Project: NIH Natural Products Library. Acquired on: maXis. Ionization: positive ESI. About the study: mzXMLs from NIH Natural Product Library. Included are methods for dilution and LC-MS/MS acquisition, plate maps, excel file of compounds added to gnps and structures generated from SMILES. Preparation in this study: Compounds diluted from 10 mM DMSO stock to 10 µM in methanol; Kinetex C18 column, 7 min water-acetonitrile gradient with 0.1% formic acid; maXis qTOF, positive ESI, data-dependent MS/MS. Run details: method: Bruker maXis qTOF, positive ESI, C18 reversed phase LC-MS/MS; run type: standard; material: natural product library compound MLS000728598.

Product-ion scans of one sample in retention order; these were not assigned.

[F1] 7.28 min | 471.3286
116.0515 12
126.9502 19
172.1202 63
173.1103 22
184.8974 24
189.1271 22
194.9382 18
199.9977 29
217.0960 6
218.0707 26
284.1336 14
354.2043 18
371.7445 14
378.7964 19
471.3328 100

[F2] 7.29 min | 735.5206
119.0835 15
226.9593 16
265.9615 11
371.1691 12
373.2657 9
383.0188 13
399.2049 29
411.1620 18
471.3311 12
474.3259 11
482.3310 13
508.7347 15
551.8876 11
555.2921 16
576.5025 10
581.6752 14
598.4025 23
660.6763 12
661.4951 9
713.7072 16
729.0920 19
735.5244 100

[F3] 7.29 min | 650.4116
106.0944 54
122.1195 65
158.9668 47
185.8920 47
195.1439 51
213.0098 63
225.8931 49
252.8705 54
254.2872 59
261.0893 50
270.9771 59
336.8618 60
387.1119 47
399.2273 54
415.2402 60
428.7362 47
588.5163 88
603.4131 49
614.3947 57
643.4071 71
647.4719 100
650.4177 49

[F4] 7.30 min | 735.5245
100.9230 15
135.0847 18
158.9703 18
217.1047 14
280.1353 18
284.9864 15
347.7795 14
396.8249 13
399.1994 11
402.7305 12
449.8215 11
477.3519 13
513.7163 12
515.1699 13
566.6621 18
589.7770 15
629.4136 15
691.4606 16
704.7968 12
718.2337 13
733.5286 13
735.5204 100

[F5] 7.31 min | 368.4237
104.0765 23
277.2545 15
368.4189 100

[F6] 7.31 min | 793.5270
158.0146 25
175.9579 20
184.8861 18
193.1140 25
232.8956 16
238.0789 22
249.1181 16
279.0636 22
300.9107 17
314.8441 19
320.8622 18
341.2960 20
347.7869 20
352.9019 15
372.1628 20
439.3886 18
448.8216 17
562.9678 16
591.4458 19
617.4521 17
747.5458 16
793.5210 100

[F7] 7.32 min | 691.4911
158.9668 9
161.1246 8
175.0535 8
184.8842 6
200.8542 6
220.9486 7
253.0761 6
256.1790 9
337.1645 6
372.1589 7
391.1123 7
422.8466 7
462.6898 6
489.2750 6
495.2807 8
512.1249 7
590.2216 7
628.4601 7
642.1957 7
655.2694 8
685.5225 6
691.4951 100

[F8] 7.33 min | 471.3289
94.9593 56
116.0428 41
132.0757 38
172.1199 43
184.8892 38
189.1242 43
209.0774 27
244.8422 26
311.2943 40
327.0056 17
329.9454 19
347.2674 46
354.7549 33
401.8122 29
424.3130 23
469.3021 36
471.3328 100

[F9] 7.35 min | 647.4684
98.0347 12
131.0963 9
184.8914 11
226.9502 7
253.1585 11
284.1369 10
307.1748 11
346.7892 8
352.2179 7
360.2418 7
367.1232 12
368.1956 8
372.1610 10
434.2927 7
508.6897 13
561.3974 24
581.1711 13
598.9429 9
601.4296 10
614.9027 11
645.4987 8
647.4687 100

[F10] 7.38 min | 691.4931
129.9888 94
186.8892 75
216.9317 83
220.0768 87
230.9224 67
236.9344 73
283.0007 79
301.2180 87
304.1857 69
307.8973 62
311.2887 100
338.2289 62
344.1293 75
353.2721 73
408.2130 85
465.1635 71
471.8366 62
483.4286 73
495.3207 65
605.4045 65
607.4238 73
656.9417 67

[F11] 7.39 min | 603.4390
129.9910 10
140.1156 12
148.1123 9
158.9642 9
184.8895 8
219.1387 8
225.0293 10
228.9695 12
367.1955 9
369.8280 9
435.2180 8
482.3393 9
484.3653 11
493.2319 9
505.2299 9
513.3506 9
518.3594 8
543.3528 8
560.3779 9
575.3223 10
601.3561 9
603.4435 100

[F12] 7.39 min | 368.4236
97.0989 18
142.9404 20
175.0455 26
184.8810 7
201.0629 17
250.9686 16
303.8142 19
330.7991 19
351.1764 17
353.1709 16
368.4276 100
